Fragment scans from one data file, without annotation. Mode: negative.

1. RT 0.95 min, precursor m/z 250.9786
m/z	Height
141.0165	44
187.0227	999
188.0250	46
191.0175	708
250.9786	63

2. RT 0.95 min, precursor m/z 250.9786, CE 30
m/z	Height
83.0115	255
95.0110	999
111.0060	744
139.0007	821
182.9906	651
204.9732	310
222.9713	245

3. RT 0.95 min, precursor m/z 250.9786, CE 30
m/z	Height
95.0110	936
111.0063	659
139.0011	999
182.9910	785
204.9722	331
222.9702	280

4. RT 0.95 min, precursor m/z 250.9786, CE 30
m/z	Height
95.0108	766
111.0058	721
139.0011	999
182.9900	659
204.9728	471
222.9713	282

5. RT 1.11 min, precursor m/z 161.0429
m/z	Height
161.0430	999

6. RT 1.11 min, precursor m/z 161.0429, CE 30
m/z	Height
57.0326	730
59.0117	153
99.0426	999
101.0217	304
161.0426	192

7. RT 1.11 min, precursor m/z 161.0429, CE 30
m/z	Height
57.0326	680
59.0117	146
99.0426	999
101.0217	373
117.0527	90
132.9779	53
143.0325	43
161.0425	233

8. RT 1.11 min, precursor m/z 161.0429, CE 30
m/z	Height
57.0326	791
59.0117	163
71.0116	41
85.0268	47
96.8601	60
99.0424	999
101.0216	275
104.9836	95
132.9781	148
161.0425	237

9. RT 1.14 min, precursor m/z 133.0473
m/z	Height
133.0474	999

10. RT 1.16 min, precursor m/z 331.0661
m/z	Height
200.0540	76
201.0566	7
331.0662	999

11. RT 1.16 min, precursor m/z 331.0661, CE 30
m/z	Height
169.0107	831
331.0636	999

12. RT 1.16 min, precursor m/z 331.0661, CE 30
m/z	Height
169.0108	623
331.0651	999

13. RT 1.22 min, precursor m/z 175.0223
m/z	Height
157.0113	47
175.0224	999

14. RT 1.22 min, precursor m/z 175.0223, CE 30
m/z	Height
59.0119	465
71.0117	999
115.0008	65
118.9633	74
146.9582	298

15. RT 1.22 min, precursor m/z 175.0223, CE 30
m/z	Height
59.0120	454
71.0116	999
115.0009	83
118.9634	221
146.9584	892

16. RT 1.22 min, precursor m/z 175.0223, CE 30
m/z	Height
59.0118	443
71.0116	999
115.0006	79
118.9633	219
146.9582	888

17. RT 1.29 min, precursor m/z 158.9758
m/z	Height
158.9760	999

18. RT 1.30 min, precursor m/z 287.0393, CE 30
m/z	Height
72.7752	455
96.8587	550
101.0217	452
145.0111	999

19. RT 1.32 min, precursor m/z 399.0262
m/z	Height
399.0265	999

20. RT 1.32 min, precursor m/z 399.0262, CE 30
m/z	Height
300.9972	999

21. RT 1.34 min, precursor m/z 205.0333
m/z	Height
205.0334	999

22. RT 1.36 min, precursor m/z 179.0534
m/z	Height
175.0575	14
179.0534	999

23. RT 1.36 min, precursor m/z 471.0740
m/z	Height
179.0538	146
225.0595	53
341.1079	282
387.1143	999
471.0747	97

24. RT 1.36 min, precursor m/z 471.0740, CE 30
m/z	Height
72.7701	565
96.8608	863
128.9567	948
341.1068	999

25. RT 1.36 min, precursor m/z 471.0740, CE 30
m/z	Height
128.9564	934
341.1071	999

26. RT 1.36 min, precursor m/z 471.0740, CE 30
m/z	Height
96.8593	674
128.9567	961
341.1063	999

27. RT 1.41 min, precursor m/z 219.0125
m/z	Height
135.0271	534
137.0216	45
142.9958	331
145.0112	40
149.0427	310
161.0425	147
165.0374	268
179.0538	999
180.0557	42
195.0482	145
219.0127	152

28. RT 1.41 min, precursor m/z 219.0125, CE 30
m/z	Height
71.0112	999
99.0058	615

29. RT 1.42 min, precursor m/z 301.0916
m/z	Height
297.1177	254
298.1224	27
299.0951	25
301.0916	999

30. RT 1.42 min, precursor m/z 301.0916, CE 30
m/z	Height
139.0371	999
